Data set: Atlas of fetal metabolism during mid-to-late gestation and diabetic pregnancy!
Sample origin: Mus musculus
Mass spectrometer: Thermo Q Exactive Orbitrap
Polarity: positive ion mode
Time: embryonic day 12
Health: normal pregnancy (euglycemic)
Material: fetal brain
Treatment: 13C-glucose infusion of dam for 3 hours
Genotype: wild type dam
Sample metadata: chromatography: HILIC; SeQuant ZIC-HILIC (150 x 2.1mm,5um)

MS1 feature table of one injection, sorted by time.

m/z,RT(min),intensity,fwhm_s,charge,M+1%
237.184,26.36,4.1e3,21,-,-
209.059,26.41,5.8e3,73,-,-
327.076,26.47,6.9e3,77,-,-
171.105,26.47,6.3e3,169,-,-
177.085,26.47,5.1e3,52,-,-
468.387,26.47,4.9e3,98,-,-
226.159,26.47,4.7e3,28,-,-
264.252,26.47,4.5e3,31,-,-
212.127,26.53,2.9e4,88,-,-
212.064,26.53,1.3e4,42,-,-
213.195,26.53,5.7e3,49,-,-
117.091,26.53,4.7e3,244,-,-
225.195,26.64,4.7e3,32,-,-
186.221,26.70,4.1e4,183,-,-
200.236,26.70,8.0e3,123,-,-
331.172,26.70,5.9e3,141,-,-
226.121,26.70,5.1e3,42,-,-
218.110,26.70,4.6e3,31,-,-
174.185,26.70,4.4e3,28,-,-
158.190,26.76,3.6e4,80,-,-
212.077,26.76,8.2e3,180,-,-
214.216,26.76,7.4e3,49,-,-
323.168,26.76,4.6e3,42,-,-
211.096,26.76,4.6e3,31,-,-
257.061,26.76,4.3e3,21,-,-
212.121,26.93,5.7e3,31,-,-
247.226,26.93,5.1e3,55,-,-
130.065,26.93,4.7e3,42,-,-
212.130,26.99,2.6e4,28,-,-
187.224,26.99,5.5e3,101,-,-
155.142,26.99,4.4e3,28,-,-
238.199,26.99,4.1e3,24,-,-
241.215,27.05,5.2e3,84,-,-
139.075,27.11,5.1e3,24,-,-
380.335,27.11,4.8e3,31,-,-
138.091,27.11,4.5e3,21,-,-
212.057,27.16,2.3e4,55,-,-
283.102,27.16,5.1e3,59,-,-
215.157,27.16,4.1e3,35,-,-
298.273,27.22,5.2e3,38,-,-
